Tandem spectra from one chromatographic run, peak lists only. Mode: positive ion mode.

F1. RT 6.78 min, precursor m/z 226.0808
abundant (over 20%)	175.0385 / 203.0670 / 213.0517 / 187.0415 / 212.0709 / 131.0482 / 214.0547 / 159.0434
less abundant (5 to 20%)	185.0598 / 201.0540

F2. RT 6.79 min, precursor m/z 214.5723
abundant (over 20%)	212.0690 / 193.0591
less abundant (5 to 20%)	170.0403 / 125.9850 / 160.9789 / 210.0203 / 173.0373 / 203.0943 / 166.0274 / 189.0539

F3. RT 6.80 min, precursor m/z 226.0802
abundant (over 20%)	175.0421 / 187.0370 / 195.0586 / 131.0470 / 212.0740 / 177.0591 / 187.0749 / 189.0533
less abundant (5 to 20%)	173.0968 / 144.0509

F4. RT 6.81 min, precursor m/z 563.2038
abundant (over 20%)	335.1273 / 336.1285
less abundant (5 to 20%)	337.0992 / 338.1019 / 288.1102 / 507.9973 / 547.0325
low abundance (up to 5%)	531.0144 / 405.8934 / 527.1766

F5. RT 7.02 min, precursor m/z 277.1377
abundant (over 20%)	277.1384 / 229.9996 / 149.0131 / 93.0714 / 234.9561 / 273.0805
less abundant (5 to 20%)	107.0870 / 167.0220 / 220.1321 / 156.0342

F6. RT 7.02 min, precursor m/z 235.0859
abundant (over 20%)	203.0660 / 175.0330 / 184.0351 / 212.0712 / 235.0889 / 166.0305 / 193.0457 / 161.0345
less abundant (5 to 20%)	152.0303 / 194.0614

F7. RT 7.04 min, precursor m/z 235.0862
abundant (over 20%)	175.0345 / 184.0386 / 203.0649 / 212.0677 / 170.0401
less abundant (5 to 20%)	235.0882 / 166.0343 / 211.0751 / 194.0584 / 215.0791

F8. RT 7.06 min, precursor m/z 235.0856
abundant (over 20%)	184.0397 / 203.0644 / 175.0323 / 235.0836
less abundant (5 to 20%)	166.0318 / 155.0872 / 193.0452 / 153.0384 / 134.0147 / 125.0038

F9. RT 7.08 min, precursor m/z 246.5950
abundant (over 20%)	189.0525 / 214.0565 / 190.0580 / 232.0603 / 233.0785
less abundant (5 to 20%)	168.0594 / 203.2546 / 131.0463 / 124.0866 / 201.8076

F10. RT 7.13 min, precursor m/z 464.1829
abundant (over 20%)	464.1846 / 265.0842
less abundant (5 to 20%)	222.0860 / 266.0829
low abundance (up to 5%)	229.0869 / 223.0890 / 240.0951 / 283.0971 / 222.0202 / 425.8543

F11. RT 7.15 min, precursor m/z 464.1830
abundant (over 20%)	464.1828 / 265.0838
less abundant (5 to 20%)	222.0872 / 266.0872
low abundance (up to 5%)	237.0365 / 267.0862 / 348.2009 / 223.0916 / 229.0858 / 370.8815

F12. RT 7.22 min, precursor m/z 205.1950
abundant (over 20%)	205.1948 / 161.0357 / 149.1339 / 81.0716 / 107.0844
less abundant (5 to 20%)	97.1001 / 193.0597 / 144.0041 / 127.0486 / 161.1002

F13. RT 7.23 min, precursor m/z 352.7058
abundant (over 20%)	323.1840 / 339.1096 / 177.0407 / 334.6906 / 215.0907 / 130.0778 / 131.0003 / 123.1145 / 200.1422 / 219.0556

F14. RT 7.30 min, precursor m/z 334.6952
abundant (over 20%)	323.1877 / 314.1838 / 195.0549 / 177.0441
less abundant (5 to 20%)	294.1656 / 323.6843 / 314.6822 / 332.1893 / 281.1565 / 263.1476

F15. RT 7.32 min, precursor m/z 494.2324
abundant (over 20%)	494.2328 / 476.2240 / 213.0547 / 224.1448 / 422.1744
less abundant (5 to 20%)	266.1564 / 436.1916 / 477.2246 / 267.1588 / 209.1189

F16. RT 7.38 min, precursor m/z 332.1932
abundant (over 20%)	323.1891 / 314.1837 / 149.0598 / 272.1584 / 195.0536 / 177.0442 / 314.6883 / 147.1190
less abundant (5 to 20%)	285.1852 / 121.1023

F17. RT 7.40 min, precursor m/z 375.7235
abundant (over 20%)	323.1870 / 314.1840 / 177.0439 / 272.1514 / 281.1555 / 147.1166 / 323.6886 / 195.0516
less abundant (5 to 20%)	332.1903 / 332.6913

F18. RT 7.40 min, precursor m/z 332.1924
abundant (over 20%)	323.1874 / 243.1741 / 195.0527 / 314.1845 / 81.0311 / 177.0433 / 159.0390 / 127.0062 / 81.0688 / 325.6876

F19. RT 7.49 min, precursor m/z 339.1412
abundant (over 20%)	337.1037 / 298.7084 / 310.0728 / 181.1020 / 192.0849
less abundant (5 to 20%)	218.0705 / 177.0950 / 308.0829 / 195.0501 / 247.2919

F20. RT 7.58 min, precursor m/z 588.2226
abundant (over 20%)	588.2206 / 272.0561 / 244.0587
less abundant (5 to 20%)	504.1698 / 586.2137 / 551.3229 / 486.1501 / 488.1653 / 273.0585
low abundance (up to 5%)	286.0733

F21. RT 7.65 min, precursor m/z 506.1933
abundant (over 20%)	506.1967 / 265.0839 / 264.1010
less abundant (5 to 20%)	266.0911 / 503.2730 / 264.1388 / 266.1535 / 238.1594 / 210.0886 / 208.1116

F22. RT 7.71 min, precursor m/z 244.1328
abundant (over 20%)	188.0704 / 189.0541 / 173.0555 / 187.0413 / 201.0524
less abundant (5 to 20%)	175.0411 / 190.0566 / 154.9419 / 131.0487 / 230.1313

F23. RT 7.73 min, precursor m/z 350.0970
abundant (over 20%)	213.0540 / 339.0912 / 350.0965 / 308.1003 / 303.0962
less abundant (5 to 20%)	321.0793 / 175.0402 / 200.0545 / 229.0950 / 304.0497

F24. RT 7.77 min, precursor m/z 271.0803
abundant (over 20%)	271.0801 / 262.0757
less abundant (5 to 20%)	182.0750 / 263.0789 / 210.0668
low abundance (up to 5%)	183.0819 / 219.0327 / 225.0905 / 264.7765 / 246.0690

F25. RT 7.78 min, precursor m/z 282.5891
abundant (over 20%)	271.0799 / 262.0760 / 280.0858
less abundant (5 to 20%)	272.0832 / 210.0695
low abundance (up to 5%)	168.0443 / 225.0901 / 189.0550 / 159.0381 / 165.0686

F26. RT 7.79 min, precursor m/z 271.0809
abundant (over 20%)	271.0814 / 262.0743
less abundant (5 to 20%)	246.0467 / 189.0492 / 244.0428 / 155.0835 / 186.0628 / 207.1878 / 239.0349 / 243.0563

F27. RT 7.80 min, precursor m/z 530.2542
abundant (over 20%)	485.1973 / 189.0546 / 203.0694 / 486.1961 / 283.1325
less abundant (5 to 20%)	530.2548 / 528.2189 / 255.0994 / 131.0484 / 363.0893

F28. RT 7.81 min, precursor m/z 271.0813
abundant (over 20%)	271.0808 / 211.0743 / 262.0762
less abundant (5 to 20%)	94.9095 / 210.0623 / 263.1078 / 177.0543 / 265.0632 / 225.0136 / 186.0574

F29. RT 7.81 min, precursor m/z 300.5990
abundant (over 20%)	289.0905 / 280.0884 / 271.0801 / 262.0733
less abundant (5 to 20%)	210.0671 / 177.0495 / 225.0892 / 289.0376 / 287.0943
low abundance (up to 5%)	197.0973

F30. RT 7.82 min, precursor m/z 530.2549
abundant (over 20%)	485.1946 / 189.0536 / 528.2147 / 486.1987 / 528.1655
less abundant (5 to 20%)	283.1312 / 229.0823 / 203.0688 / 287.0719 / 286.0666

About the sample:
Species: Citrus sinensis
Instrument: maXis 4G
Preparation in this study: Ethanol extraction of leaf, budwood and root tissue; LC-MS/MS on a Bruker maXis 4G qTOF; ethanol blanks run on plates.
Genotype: rootstock 897 (Cleo x Flying Dragon Trifoliate)
Strain: Ruby Red scion
Setting: orchard grove
Material: Roots
Disease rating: 2.5
Extract: ethanol
Data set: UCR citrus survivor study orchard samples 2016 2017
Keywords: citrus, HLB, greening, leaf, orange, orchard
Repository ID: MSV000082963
